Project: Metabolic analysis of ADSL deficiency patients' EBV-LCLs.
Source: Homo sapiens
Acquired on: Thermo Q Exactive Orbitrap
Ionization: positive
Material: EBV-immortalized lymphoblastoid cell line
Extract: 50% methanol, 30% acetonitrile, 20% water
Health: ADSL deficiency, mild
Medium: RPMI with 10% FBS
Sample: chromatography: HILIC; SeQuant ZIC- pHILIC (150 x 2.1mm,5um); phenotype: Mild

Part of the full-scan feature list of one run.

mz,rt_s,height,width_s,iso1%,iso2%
262.165,241,5.1e5,22,18,-
298.083,241,1.7e5,15,-,-
326.042,241,7.4e4,17,-,-
217.118,243,2.6e5,49,-,-
208.119,243,7.5e4,11,-,-
105.074,244,2.8e5,224,-,-
214.006,245,2.2e5,32,-,-
476.062,245,1.3e5,25,-,-
174.076,245,8.2e4,19,-,-
601.334,245,7.5e4,31,-,-
278.097,246,7.3e4,7,-,-
455.188,248,3.6e5,10,-,-
385.101,248,3.1e5,32,-,-
195.996,248,3.0e5,40,-,-
406.203,248,1.4e5,49,-,-
342.202,248,1.3e5,41,-,-
113.048,248,1.1e5,12,-,-
174.992,248,8.4e4,39,-,-
236.113,248,7.8e4,29,-,-
126.066,248,7.6e4,17,-,-
520.332,248,7.3e4,10,-,-
347.020,249,9.1e4,26,-,-
234.145,250,3.2e5,17,-,-
76.076,250,2.5e5,17,-,-
461.167,250,1.7e5,15,-,-
183.113,250,1.3e5,29,-,-
266.054,250,1.2e5,11,-,-
179.107,250,7.3e4,24,-,-
235.080,251,4.3e5,94,-,-
113.054,251,3.1e5,14,-,-
164.092,251,1.8e5,16,-,-
212.081,251,7.8e4,26,-,-
215.023,251,7.8e4,10,-,-
132.096,253,1.2e5,14,-,-
214.253,253,7.9e4,21,-,-
98.984,254,2.7e5,9,-,-
132.098,254,2.6e5,17,-,-
132.086,254,2.5e5,11,-,-
132.117,254,2.1e5,16,-,-
117.102,254,9.6e4,15,-,-
89.079,254,7.2e4,10,-,-
250.051,255,5.7e5,83,-,-
106.086,255,4.6e5,17,-,-
132.087,255,3.1e5,11,-,-
192.024,255,2.7e5,30,-,-
236.073,255,2.6e5,92,-,-
196.080,255,1.9e5,22,-,-
212.064,255,1.3e5,9,-,-
350.193,255,1.1e5,5,-,-
401.248,255,1.1e5,9,-,-
288.253,255,1.0e5,6,-,-
394.189,255,8.6e4,12,-,-
244.129,255,7.3e4,14,-,-
141.066,256,6.9e5,33,-,-
370.234,256,5.1e5,15,24,-
211.069,256,4.1e5,30,-,-
132.107,256,3.4e5,14,-,-
219.174,256,3.2e5,301,-,-
445.165,256,2.7e5,77,-,-
212.087,256,1.9e5,45,-,-
132.118,256,1.9e5,7,-,-
132.143,256,1.4e5,7,-,-
212.128,256,1.4e5,24,-,-
343.189,256,1.4e5,10,-,-
328.160,256,1.1e5,25,-,-
403.112,256,8.7e4,29,-,-
101.068,256,8.7e4,7,-,-
343.049,256,8.3e4,12,-,-
514.312,258,1.4e5,14,-,-
172.110,258,1.1e5,9,-,-
304.212,258,7.5e4,14,-,-
129.102,259,4.9e5,19,-,-
132.097,259,4.6e5,16,-,-
148.060,259,4.5e5,30,-,-
132.106,259,3.6e5,11,-,-
212.085,259,2.6e5,66,-,-
87.100,259,2.3e5,17,-,-
205.118,259,1.8e5,19,-,-
546.488,259,1.2e5,10,-,-
190.957,259,1.1e5,28,-,-
144.066,259,9.7e4,17,-,-
330.203,259,8.1e4,11,-,-
211.144,259,7.8e4,16,-,-
168.069,259,7.3e4,15,-,-
161.092,260,2.0e5,14,-,-
222.170,260,1.5e5,23,-,-
395.356,260,1.1e5,12,-,-
132.060,260,1.1e5,17,-,-
300.180,260,9.6e4,7,-,-
212.109,260,8.0e4,9,-,-
204.042,261,3.0e5,10,-,-
106.050,261,2.0e5,24,-,-
214.099,261,2.0e5,7,-,-
204.107,261,2.0e5,21,-,-
204.206,261,1.7e5,10,-,-
212.104,261,1.7e5,105,-,-
235.154,261,1.1e5,26,-,-
187.999,261,1.0e5,19,-,-
74.060,261,9.3e4,14,-,-
153.091,261,9.1e4,30,-,-
79.029,261,8.3e4,14,-,-
134.081,261,8.2e4,16,-,-
204.151,263,5.1e5,6,-,-
98.984,263,2.5e5,10,-,-
256.154,263,8.9e4,7,-,-
118.082,264,3.1e5,9,-,-
85.027,264,2.8e5,9,-,-
275.104,264,2.3e5,55,-,-
209.092,264,2.2e5,20,-,-
111.055,264,2.1e5,218,-,-
434.312,265,5.7e5,5,-,-
273.167,265,4.2e5,5,-,-
102.128,265,3.1e5,280,-,-
215.125,265,2.9e5,18,-,-
120.102,265,2.7e5,30,-,-
172.060,265,2.1e5,28,-,-
102.068,265,1.3e5,9,-,-
111.044,265,1.3e5,10,-,-
250.118,265,1.1e5,9,-,-
232.154,265,9.7e4,13,-,-
145.050,266,2.9e5,18,-,-
139.050,266,1.4e5,36,-,-
205.121,268,5.3e5,13,-,-
204.110,268,3.8e5,16,-,-
204.099,268,2.0e5,14,-,-
204.160,268,1.8e5,6,-,-
164.067,268,1.4e5,24,-,-
149.117,268,1.1e5,15,-,-
123.040,268,1.0e5,8,-,-
190.090,268,9.2e4,9,-,-
316.162,268,9.0e4,9,-,-
118.081,269,5.4e5,18,-,-
204.097,269,3.6e5,15,-,-
99.055,269,3.5e5,299,-,-
119.083,269,3.2e5,6,-,-
85.028,269,2.4e5,16,-,-
204.142,269,1.4e5,14,-,-
207.130,269,1.4e5,19,-,-
229.141,269,1.3e5,9,-,-
338.143,269,1.3e5,11,-,-
310.176,269,1.1e5,29,-,-
177.055,269,9.9e4,11,-,-
118.099,270,4.2e5,9,-,-
101.060,270,1.7e5,9,-,-
204.146,270,1.5e5,20,-,-
191.128,270,1.1e5,101,-,-
221.139,270,1.0e5,14,-,-
223.169,270,1.0e5,10,-,-
189.073,270,9.7e4,14,-,-
118.051,271,2.9e5,6,-,-
204.087,271,2.6e5,16,-,-
158.154,271,2.2e5,259,-,-
174.113,271,1.7e5,20,-,-
226.068,271,1.4e5,10,-,-
483.408,271,1.2e5,13,-,-
204.162,271,1.1e5,11,-,-
184.133,271,1.1e5,11,-,-
139.018,273,4.6e5,118,-,-
184.064,273,2.6e5,14,-,-
118.077,273,1.7e5,17,-,-
229.155,273,1.5e5,6,-,-
186.124,273,1.4e5,6,-,-
174.992,273,1.1e5,96,-,-
214.117,273,1.1e5,6,-,-
118.090,274,7.5e5,19,-,-
130.086,274,5.0e5,38,-,-
186.113,274,2.9e5,27,-,-
253.180,274,2.5e5,206,-,-
200.173,274,1.8e5,126,-,-
118.095,274,1.7e5,15,-,-
147.984,274,1.4e5,13,-,-
188.201,274,1.1e5,8,-,-
149.100,274,9.4e4,21,-,-
140.068,275,6.8e5,18,-,-
251.123,275,2.8e5,20,-,-
346.032,275,2.0e5,13,-,-
235.165,275,1.6e5,5,-,-
231.134,275,1.0e5,61,-,-
159.076,275,9.5e4,11,-,-
220.118,275,9.0e4,19,-,-
98.984,277,2.6e5,23,-,-
132.109,277,2.1e5,8,-,-
132.086,277,1.6e5,6,-,-
119.083,278,6.0e5,15,-,-
282.030,278,1.6e5,19,-,-
132.143,278,1.4e5,16,-,-
132.097,279,4.1e5,13,-,-
216.058,279,3.6e5,35,-,-
118.122,279,3.3e5,19,-,-
129.066,279,2.5e5,40,-,-
536.165,279,2.1e5,110,-,-
343.189,279,1.9e5,16,-,-
180.159,279,1.3e5,18,-,-
288.192,279,1.1e5,10,-,-
215.102,279,1.1e5,18,-,-
322.022,279,9.9e4,14,-,-
329.142,279,7.9e4,9,-,-
139.050,280,4.4e5,10,-,-
166.107,280,2.5e5,18,-,-
118.093,280,2.3e5,19,-,-
176.139,280,1.6e5,18,-,-
387.153,280,1.1e5,9,-,-
105.110,280,8.6e4,20,-,-
458.103,282,2.6e5,20,-,-
514.312,282,2.4e5,10,-,-
176.066,282,2.1e5,15,-,-
147.076,282,1.5e5,27,-,-
291.070,283,5.8e5,13,-,-
118.074,283,3.4e5,10,-,-
460.100,283,2.8e5,19,-,-
133.099,283,2.6e5,18,-,-
118.072,283,2.3e5,14,-,-
118.103,283,1.9e5,19,-,-
170.081,283,1.7e5,85,-,-
174.132,283,1.2e5,14,-,-
156.042,283,1.1e5,14,-,-
188.128,283,1.1e5,27,-,-
208.119,283,1.0e5,13,-,-
371.237,283,9.1e4,9,-,-
732.552,283,9.0e4,14,-,-
137.046,284,4.8e5,18,-,-
271.166,284,1.8e5,99,-,-
188.055,284,1.3e5,20,-,-
214.144,284,7.6e4,9,-,-
307.044,285,1.3e5,11,-,-
132.060,285,1.3e5,14,-,-
212.128,285,1.3e5,18,-,-
164.092,285,1.3e5,34,-,-
247.129,285,1.0e5,19,-,-
546.488,285,8.7e4,19,-,-
179.128,285,8.7e4,19,-,-
462.096,285,7.5e4,10,-,-
372.249,285,7.5e4,8,-,-
205.082,287,4.4e5,28,-,-
269.088,287,2.4e5,18,-,-
332.096,287,1.3e5,14,-,-
115.075,287,1.2e5,14,-,-
101.067,287,8.5e4,19,-,-
175.108,287,7.4e4,9,-,-
213.123,288,5.6e5,106,-,-
315.158,288,2.7e5,71,-,-
290.161,288,1.4e5,77,-,-
236.113,288,7.5e4,102,-,-
262.144,289,9.2e4,9,-,-
302.147,289,7.7e4,15,-,-
237.196,289,7.6e4,38,-,-
102.055,290,1.6e5,25,-,-
268.154,290,8.8e4,61,-,-
172.110,290,7.6e4,10,-,-
228.084,292,1.1e5,23,-,-
283.175,292,8.8e4,78,-,-
152.054,293,3.5e5,19,-,-
157.061,293,2.0e5,30,-,-
168.066,293,1.4e5,10,-,-
395.356,293,1.0e5,39,-,-
309.227,293,7.3e4,19,-,-
104.053,294,3.9e5,19,-,-
214.127,294,9.6e4,19,-,-
212.064,294,8.3e4,18,-,-
194.022,294,7.6e4,16,-,-
98.984,296,2.8e5,16,-,-
332.005,296,1.6e5,86,-,-
148.043,296,1.4e5,20,-,-
227.064,296,9.4e4,15,-,-
151.058,296,8.5e4,6,-,-
155.054,297,4.4e5,14,-,-
88.112,297,1.6e5,14,-,-
234.015,297,1.1e5,16,-,-
275.258,297,1.1e5,83,-,-
348.028,297,7.4e4,39,-,-
151.062,298,3.7e5,22,-,-
124.059,298,1.2e5,39,-,-
128.107,298,1.2e5,96,-,-
167.095,298,7.9e4,71,-,-
149.071,298,7.7e4,57,-,-
184.133,299,7.1e4,21,-,-
124.076,302,7.3e4,22,-,-
117.139,303,5.7e5,14,-,-
122.081,303,4.7e5,223,-,-
168.946,303,3.2e5,70,-,-
252.997,303,2.7e5,225,-,-
204.142,303,2.1e5,21,-,-
148.087,303,2.0e5,225,-,-
144.927,303,1.6e5,75,-,-
140.054,303,1.4e5,20,-,-
174.113,303,1.3e5,66,-,-
107.060,303,9.8e4,59,-,-
188.958,303,9.7e4,39,-,-
119.016,303,9.2e4,15,-,-
146.027,303,8.5e4,42,-,-
101.067,303,8.2e4,42,-,-
173.081,303,8.0e4,39,-,-
209.154,303,7.9e4,13,-,-
208.119,303,7.5e4,14,-,-
223.129,304,3.7e5,16,-,-
228.098,304,8.2e4,27,-,-
196.097,304,7.6e4,67,-,-
145.979,304,7.3e4,9,-,-
200.201,306,9.7e4,63,-,-
432.068,306,7.7e4,46,-,-
138.055,308,2.1e5,57,-,-
117.066,308,1.0e5,66,-,-
546.488,308,9.3e4,71,-,-
170.129,308,8.5e4,29,-,-
140.070,308,7.7e4,15,-,-
240.096,309,1.5e5,32,-,-
133.076,311,7.7e4,92,-,-
159.092,312,1.3e5,20,-,-
171.120,312,8.8e4,28,-,-
215.125,313,2.9e5,43,-,-
194.048,313,2.3e5,28,-,-
98.984,313,2.2e5,9,-,-
280.165,313,1.4e5,90,-,-
229.141,313,1.4e5,9,-,-
182.048,313,1.3e5,24,-,-
178.086,313,1.1e5,25,-,-
358.050,313,1.1e5,61,-,-
200.128,313,9.9e4,72,-,-
223.169,313,8.7e4,53,-,-
110.071,313,8.6e4,63,-,-
194.102,313,8.5e4,28,-,-
155.118,313,7.6e4,70,-,-
172.153,313,7.5e4,52,-,-
210.170,315,1.2e5,77,-,-
212.064,315,8.9e4,29,-,-
139.073,315,8.5e4,19,-,-
130.065,315,7.8e4,38,-,-
192.087,315,7.6e4,28,-,-
188.071,316,6.0e5,19,17,-
296.052,317,1.1e5,71,-,-
218.114,318,1.1e5,25,-,-
151.087,318,8.8e4,97,-,-
115.123,318,7.3e4,34,-,-
98.984,320,2.5e5,8,-,-
133.134,321,8.3e5,16,9,-
170.118,321,3.7e5,29,-,-
123.055,322,7.6e5,42,-,-
199.105,322,1.7e5,16,-,-
320.243,322,1.3e5,92,-,-
229.155,322,1.3e5,30,-,-
134.081,322,1.3e5,38,-,-
186.222,322,8.7e4,81,-,-
171.120,323,9.3e4,10,-,-
202.922,323,7.6e4,48,-,-
175.108,323,7.4e4,22,-,-
274.910,325,1.5e5,52,-,-
261.144,325,1.2e5,38,-,-
139.018,326,4.2e5,113,-,-
162.112,326,1.7e5,63,-,-
296.918,326,1.3e5,53,-,-
258.132,326,8.6e4,11,-,-
98.071,326,7.3e4,35,-,-
234.918,327,3.4e5,62,-,-
117.091,327,8.3e4,47,-,-
140.071,327,8.1e4,19,-,-
127.050,328,6.6e5,30,-,-
194.129,328,7.3e4,33,-,-
309.204,330,1.0e5,57,-,-
318.900,330,8.3e4,48,-,-
74.060,330,7.9e4,63,-,-
112.051,331,1.9e5,24,-,-
205.118,331,1.7e5,28,-,-
266.075,331,1.3e5,18,-,-
171.121,331,1.0e5,20,-,-
101.074,331,9.0e4,20,-,-
333.189,331,8.0e4,81,-,-
288.225,332,1.1e5,79,-,-
570.457,332,7.8e4,47,-,-
226.107,332,7.3e4,70,-,-
126.055,333,4.6e5,250,-,-
256.059,336,1.4e5,80,-,-
244.093,337,1.9e5,18,-,-
142.117,337,9.1e4,80,-,-
172.170,337,7.9e4,62,-,-
217.069,337,7.7e4,20,-,-
204.087,339,2.0e5,78,-,-
204.134,339,2.0e5,21,-,-
134.118,339,1.9e5,33,-,-
360.047,339,1.1e5,80,-,-
197.117,339,9.8e4,54,-,-
105.954,339,8.7e4,8,-,-
188.027,339,7.8e4,59,-,-
165.102,339,7.6e4,78,-,-
251.000,340,4.0e5,229,-,-
98.984,340,2.7e5,18,-,-
186.076,340,1.7e5,105,-,-
139.050,340,1.4e5,11,-,-
284.134,340,1.3e5,32,-,-
224.186,340,1.1e5,63,-,-
227.139,340,9.4e4,15,-,-
192.138,340,8.3e4,15,-,-
100.039,340,8.0e4,57,-,-
372.187,340,7.5e4,20,-,-
312.193,340,7.5e4,42,-,-
348.029,340,7.4e4,15,-,-
218.110,340,7.2e4,25,-,-
173.092,341,6.1e5,32,-,-
158.118,341,1.5e5,42,-,-
130.050,341,1.2e5,23,-,-
239.089,341,1.1e5,62,-,-
